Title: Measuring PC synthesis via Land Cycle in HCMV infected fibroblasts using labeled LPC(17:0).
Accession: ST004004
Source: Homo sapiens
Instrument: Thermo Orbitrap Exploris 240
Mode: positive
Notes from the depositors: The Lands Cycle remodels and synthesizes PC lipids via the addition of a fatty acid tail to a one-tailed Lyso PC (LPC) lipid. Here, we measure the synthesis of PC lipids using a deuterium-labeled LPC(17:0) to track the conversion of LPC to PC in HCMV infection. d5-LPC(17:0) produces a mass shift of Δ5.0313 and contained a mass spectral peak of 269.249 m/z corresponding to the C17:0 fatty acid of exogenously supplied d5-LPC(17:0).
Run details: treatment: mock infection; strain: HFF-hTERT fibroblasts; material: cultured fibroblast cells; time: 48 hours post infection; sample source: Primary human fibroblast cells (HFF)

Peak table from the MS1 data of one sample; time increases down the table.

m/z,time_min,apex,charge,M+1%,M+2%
600.5199,17.83,2.9e5,-,-,-
550.3525,17.84,2.0e5,-,-,-
526.3163,17.84,1.8e5,-,-,-
437.2728,17.86,2.1e5,-,-,-
225.1961,17.86,6.7e4,-,-,-
431.2428,17.86,6.2e4,-,-,-
478.3163,17.87,5.7e5,1,31,-
569.3667,17.87,1.8e5,-,-,-
521.3667,17.87,1.8e5,-,-,-
485.2727,17.87,1.6e5,-,-,-
484.1554,17.87,1.4e5,-,-,-
419.2432,17.87,1.3e5,-,-,-
457.1364,17.87,1.0e5,-,-,-
396.3321,17.87,8.1e4,-,-,-
506.3114,17.87,7.8e4,-,-,-
427.1727,17.88,3.6e5,-,-,-
464.2643,17.88,1.5e5,-,-,-
616.4631,17.88,1.4e5,-,-,-
210.1206,17.92,7.3e4,-,-,-
672.6045,17.93,1.6e5,-,-,-
341.2687,17.93,7.5e4,-,-,-
399.3664,17.93,7.3e4,-,-,-
572.4369,17.95,1.6e5,-,-,-
400.1813,17.96,5.4e5,-,-,-
562.4104,17.97,2.4e5,-,-,-
376.2120,18.02,8.5e5,-,-,-
484.2691,18.03,4.5e5,-,-,-
683.3190,18.04,1.3e5,-,-,-
422.2174,18.06,2.1e5,-,-,-
358.2014,18.08,7.7e5,-,-,-
405.2102,18.08,8.3e4,-,-,-
377.1961,18.14,9.9e4,-,-,-
602.4472,18.17,7.3e4,-,-,-
527.3196,18.18,6.7e4,-,-,-
535.1526,18.21,7.4e4,-,-,-
498.3999,18.28,1.2e5,-,-,-
209.1172,18.32,4.5e5,-,-,-
460.3057,18.33,2.4e5,-,-,-
257.2668,18.34,5.0e5,-,-,-
768.7081,18.34,6.5e4,-,-,-
472.2174,18.35,7.0e4,-,-,-
470.2231,18.37,6.3e4,-,-,-
401.1839,18.53,8.5e4,-,-,-
428.1761,18.55,9.3e4,-,-,-
466.2587,18.57,2.0e5,-,-,-
251.1642,18.58,1.0e5,-,-,-
503.3561,18.70,1.3e5,-,-,-
675.5534,18.73,8.1e4,-,-,-
467.2621,18.86,7.2e4,-,-,-
563.4130,18.95,8.0e4,-,-,-
521.4393,18.96,8.7e4,-,-,-
417.1439,19.39,7.0e4,-,-,-
453.2248,19.42,1.8e5,-,-,-
660.4893,19.54,1.0e5,-,-,-
214.2166,19.60,7.2e4,-,-,-
564.4317,19.81,1.7e5,-,-,-
514.3950,20.18,8.1e4,-,-,-
507.3655,20.21,6.8e4,-,-,-
536.4002,20.25,1.0e5,-,-,-
591.4595,20.34,3.6e5,1,42,-
409.1622,20.35,1.6e5,-,-,-
516.3320,20.36,8.9e4,-,-,-
474.0711,20.67,1.1e5,-,-,-
630.4788,20.75,1.2e5,-,-,-
357.3184,20.75,7.7e4,-,-,-
413.2663,20.77,7.0e5,1,28,-
563.4285,20.77,4.1e5,-,-,-
528.4107,20.78,1.6e5,-,-,-
586.4525,20.78,1.5e5,-,-,-
901.7256,20.78,7.5e4,-,-,-
420.3448,20.90,7.7e4,-,-,-
393.2907,20.92,1.0e5,-,-,-
464.3733,20.93,1.3e5,1,38,-
448.2694,20.93,1.2e5,-,-,-
513.8426,21.00,7.6e4,-,-,-
278.2454,21.25,1.3e5,-,-,-
470.3687,21.28,6.7e4,-,-,-
363.1568,21.48,1.3e5,-,-,-
535.3968,21.64,2.7e5,-,-,-
542.4262,21.65,1.4e5,-,-,-
619.4908,21.76,2.3e5,-,-,-
718.5315,21.79,7.3e4,-,-,-
558.4221,21.80,9.4e4,-,-,-
435.3218,21.80,7.0e4,-,-,-
788.6162,21.80,6.8e4,-,-,-
295.9566,21.82,1.3e5,-,-,-
760.5853,21.82,8.3e4,1,53,-
310.0087,21.83,8.5e4,-,-,-
476.3067,21.83,6.8e4,-,-,-
704.5155,21.84,7.4e4,1,42,-
520.3332,21.85,1.1e5,-,-,-
594.1609,21.86,1.8e5,-,-,-
564.3590,21.86,1.4e5,-,-,-
608.3854,21.86,8.3e4,-,-,-
446.2902,21.86,7.4e4,-,-,-
607.4341,21.86,6.5e4,-,-,-
445.2334,21.87,2.0e5,1,21,-
497.3819,21.90,8.8e4,1,43,-
692.8353,21.91,1.0e5,-,-,-
608.8773,21.93,9.8e4,-,-,-
624.8479,21.93,8.1e4,-,-,-
488.8727,21.93,7.6e4,-,-,-
906.8256,21.93,7.1e4,-,-,-
760.8228,21.94,1.0e5,-,-,-
420.8851,21.94,8.8e4,-,-,-
556.8603,21.94,7.3e4,-,-,-
770.8515,21.95,1.9e5,1,11,-
579.4026,21.95,7.0e4,-,-,-
566.8889,21.96,2.4e5,-,-,-
447.9041,21.96,6.3e4,-,-,-
226.9515,21.97,3.8e5,-,-,-
702.8640,21.97,2.8e5,1,14,-
498.9014,21.97,2.7e5,1,9,-
472.9021,21.97,6.8e4,-,-,-
676.8648,21.97,6.3e4,-,-,-
634.8765,21.98,2.2e5,-,-,-
838.8388,21.98,1.8e5,1,14,-
430.9139,21.99,4.3e5,-,-,-
362.9265,21.99,1.5e5,-,-,-
540.8896,22.01,7.3e4,-,-,-
424.8971,22.01,6.7e4,-,-,-
379.1308,22.03,7.8e4,1,29,-
760.5859,22.19,8.8e4,-,-,-
760.5857,22.27,3.2e5,1,51,17
786.6014,22.27,1.6e5,1,46,-
788.6169,22.27,1.3e5,-,-,-
732.5546,22.27,1.2e5,1,45,-
758.5699,22.27,7.9e4,-,-,-
734.5704,22.27,6.6e4,-,-,-
425.3628,22.39,6.3e4,-,-,-
703.5752,22.43,6.2e5,1,39,17
744.5544,22.43,1.8e5,1,54,-
790.5602,22.43,1.3e5,1,42,-
756.5543,22.43,1.1e5,-,-,-
808.5849,22.43,1.0e5,1,55,-
397.3315,22.43,9.8e4,-,-,-
774.6006,22.43,8.6e4,1,60,-
814.6328,22.43,6.8e4,1,50,-
788.6164,22.44,6.4e5,1,46,12
734.5697,22.44,5.4e5,1,43,10
706.5387,22.44,4.5e5,1,39,11
730.5387,22.44,4.3e5,1,43,-
746.5697,22.44,3.0e5,1,46,17
784.5856,22.44,2.5e5,1,57,-
813.6847,22.44,2.3e5,1,61,-
704.5229,22.44,2.2e5,1,54,-
782.5693,22.44,2.1e5,1,49,-
810.6008,22.44,2.1e5,1,41,-
718.5386,22.44,1.8e5,1,44,-
586.5045,22.44,1.7e5,1,30,-
341.3050,22.44,1.4e5,1,25,-
812.6165,22.44,1.3e5,1,53,-
594.1609,22.44,1.2e5,-,-,-
720.5545,22.44,1.2e5,1,37,-
772.5853,22.44,1.1e5,1,54,-
614.5361,22.44,1.1e5,-,-,-
359.3157,22.44,1.0e5,-,-,-
768.5542,22.44,9.6e4,-,-,-
381.2977,22.44,8.7e4,-,-,-
780.5531,22.44,7.9e4,1,40,-
663.4542,22.44,7.2e4,1,36,-
746.6056,22.44,7.0e4,1,56,-
670.5982,22.44,6.9e4,1,47,-
754.5375,22.44,6.5e4,1,46,-
559.4767,22.44,6.5e4,-,-,-
703.5752,22.55,7.7e4,-,-,-
214.9176,23.38,7.7e4,-,-,-
350.8925,23.45,9.0e4,-,-,-
282.9050,23.56,8.5e4,-,-,-
214.9176,23.82,7.3e4,-,-,-
404.2068,26.51,1.4e5,-,-,-
274.2740,26.51,1.0e5,-,-,-
436.2694,26.52,3.0e5,-,-,-
484.2690,26.52,2.1e5,1,36,-
464.2642,26.52,7.3e4,-,-,-
489.2247,26.55,1.7e5,-,-,-
209.1172,26.55,1.6e5,-,-,-
358.2013,26.59,4.1e5,-,-,-
448.2694,26.60,7.7e4,1,38,-
720.4105,26.60,6.3e4,1,42,-
528.4105,26.61,1.2e5,-,-,-
660.4894,26.61,1.0e5,1,33,-
453.2248,26.61,7.7e4,-,-,-
418.2589,26.62,3.0e5,1,28,-
760.5852,26.62,2.3e5,1,51,-
732.5526,26.62,1.9e5,1,34,-
423.2139,26.62,1.9e5,-,-,-
786.6006,26.62,1.3e5,-,-,-
788.6160,26.62,1.1e5,-,-,-
734.5689,26.62,7.1e4,-,-,-
371.1628,26.62,7.0e4,-,-,-
251.1642,26.62,6.4e4,-,-,-
309.2061,26.63,6.7e4,-,-,-
478.3163,26.64,2.6e5,1,32,9
616.4630,26.64,1.4e5,1,41,-
892.5422,26.64,8.4e4,1,46,-
674.5049,26.64,8.4e4,-,-,-
221.1172,26.64,8.3e4,-,-,-
848.5157,26.64,8.3e4,1,51,-
562.4103,26.64,8.2e4,-,-,-
299.0617,26.64,6.6e4,-,-,-
514.3949,26.64,6.3e4,-,-,-
466.2587,26.65,1.7e5,1,37,-
483.2716,26.65,1.5e5,-,-,-
471.2142,26.67,1.0e5,-,-,-
440.3581,26.67,8.7e4,-,-,-
277.1798,26.67,8.2e4,-,-,-
550.3527,26.67,6.8e4,-,-,-
526.3162,26.68,1.5e5,1,41,-
572.4367,26.68,1.4e5,-,-,-
484.3844,26.68,1.2e5,-,-,-
595.3714,26.68,8.1e4,2,60,-
642.3423,26.68,7.6e4,-,-,-
414.2634,26.70,8.1e4,-,-,-
531.2716,26.70,7.6e4,-,-,-
468.3895,26.70,6.8e4,-,-,-
396.3321,26.70,6.5e4,-,-,-
586.4523,26.71,1.2e5,1,38,-
574.3163,26.71,6.6e4,1,53,-
630.4786,26.72,1.1e5,1,42,-
512.4157,26.73,8.7e4,-,-,-
702.3998,26.73,7.7e4,-,-,-
498.3999,26.75,1.2e5,1,37,-
644.4942,26.75,7.8e4,1,37,-
556.4418,26.75,7.8e4,-,-,-
908.5518,26.75,7.3e4,1,46,-
952.5786,26.75,6.4e4,1,52,-
542.4261,26.76,1.3e5,-,-,-
403.2327,26.76,1.2e5,1,25,-
570.4575,26.77,1.5e5,-,-,-
371.1013,26.78,6.9e4,-,-,-
410.3476,26.78,6.6e4,-,-,-
658.5099,26.79,9.6e4,-,-,-
425.2144,26.79,9.6e4,1,21,-
454.3738,26.79,8.8e4,1,38,-
504.3530,26.79,6.9e4,-,-,-
600.4679,26.79,6.8e4,-,-,-
614.4836,26.80,1.3e5,1,38,-
492.3234,26.80,7.5e4,-,-,-
475.2972,26.81,1.5e5,1,36,-
497.2787,26.81,9.4e4,1,33,-
500.3944,26.85,2.7e5,1,29,-
358.3680,26.86,1.5e5,-,-,-
628.4991,26.86,7.0e4,-,-,-
355.0699,26.87,7.6e4,-,-,-
526.4313,26.88,1.6e5,1,34,-
482.4051,26.89,1.4e5,-,-,-
251.0468,26.90,8.3e4,-,-,-
584.4730,26.91,1.1e5,-,-,-
438.3790,26.91,1.1e5,1,27,-
568.3633,26.91,7.6e4,-,-,-
540.4470,26.92,1.2e5,1,38,-
496.4208,26.93,1.1e5,-,-,-
452.3944,26.93,6.7e4,1,36,-
363.1567,26.94,6.7e4,-,-,-
622.5152,26.96,9.5e4,1,43,-
258.2702,26.98,1.0e5,-,-,-
313.2737,27.01,1.1e5,-,-,-
278.2454,27.02,2.8e5,-,-,-
353.2662,27.03,2.0e5,-,-,-
331.2844,27.03,6.6e4,-,-,-
380.3524,27.05,7.6e4,-,-,-
398.3630,27.06,4.0e5,1,25,-
420.3447,27.07,9.4e4,1,28,-
282.2791,27.07,8.9e4,1,23,-
762.2189,27.12,6.4e4,1,44,-
702.2134,27.18,7.0e4,1,64,53
422.2174,27.21,7.7e4,-,-,-
286.3014,27.22,1.4e5,-,-,-
502.3527,27.22,1.0e5,-,-,-
483.3468,27.22,9.0e4,-,-,-
382.3011,27.23,7.9e4,-,-,-
381.2976,27.26,3.3e5,-,-,-
306.2768,27.26,2.6e5,1,21,-
397.3313,27.27,8.7e4,1,41,-
341.3051,27.28,1.4e5,-,-,-
359.3157,27.29,1.4e5,1,21,-
376.2119,27.31,3.3e5,1,29,-
359.2048,27.31,1.0e5,-,-,-
310.3105,27.31,7.7e4,-,-,-
442.2282,27.32,8.2e4,-,-,-
776.2324,27.35,6.4e4,1,76,48
790.5595,27.39,8.7e4,-,-,-
427.1726,27.42,8.0e4,1,36,-
415.2727,27.46,1.3e5,-,-,-
450.3578,27.47,5.2e5,1,34,-
399.1779,27.47,4.7e5,-,-,-
381.1674,27.47,1.5e5,-,-,-
435.3218,27.47,1.5e5,1,34,-
464.3734,27.48,2.6e5,1,28,-
558.4728,27.48,1.2e5,1,49,-
371.3156,27.49,3.1e5,1,24,-
472.4361,27.49,1.1e5,1,39,-
804.5462,27.49,1.0e5,1,40,-
279.1590,27.51,5.0e5,1,17,-
803.5432,27.52,1.9e5,-,-,-
429.2402,27.52,1.2e5,1,27,-
614.5355,27.52,9.1e4,-,-,-
261.1485,27.52,7.2e4,-,-,-
469.2196,27.52,6.4e4,-,-,-
490.3891,27.53,6.2e4,-,-,-
394.2225,27.54,3.5e5,-,-,-
400.1813,27.54,1.4e5,-,-,-
441.2248,27.55,2.7e5,-,-,-
312.3261,27.55,1.4e5,1,24,-
530.4416,27.58,9.5e4,-,-,-
440.4657,27.59,8.9e4,-,-,-
360.3238,27.60,3.1e5,1,27,-
321.3152,27.61,1.0e5,1,35,-
395.2259,27.61,9.4e4,-,-,-
642.5668,27.61,6.9e4,1,61,-
439.4622,27.62,2.5e5,-,-,-
437.2728,27.62,8.8e4,-,-,-
489.3130,27.63,2.1e5,1,41,7
590.4332,27.63,6.7e4,1,43,-
520.3633,27.65,8.3e4,1,31,-
367.3765,27.71,6.2e4,-,-,-
441.2976,27.73,2.8e5,1,30,-
520.4361,27.74,5.0e5,1,31,7
366.3731,27.74,2.3e5,-,-,-
506.4204,27.74,1.0e5,-,-,-
419.3157,27.75,6.3e5,1,30,-
502.4104,27.79,3.9e5,1,29,-
586.5043,27.79,2.0e5,1,42,10
369.3000,27.79,1.6e5,1,25,-
507.3656,27.80,1.6e5,1,34,7
341.2687,27.80,9.0e4,1,25,-
760.5857,27.93,1.3e5,1,40,-
732.5545,27.93,9.0e4,1,46,-
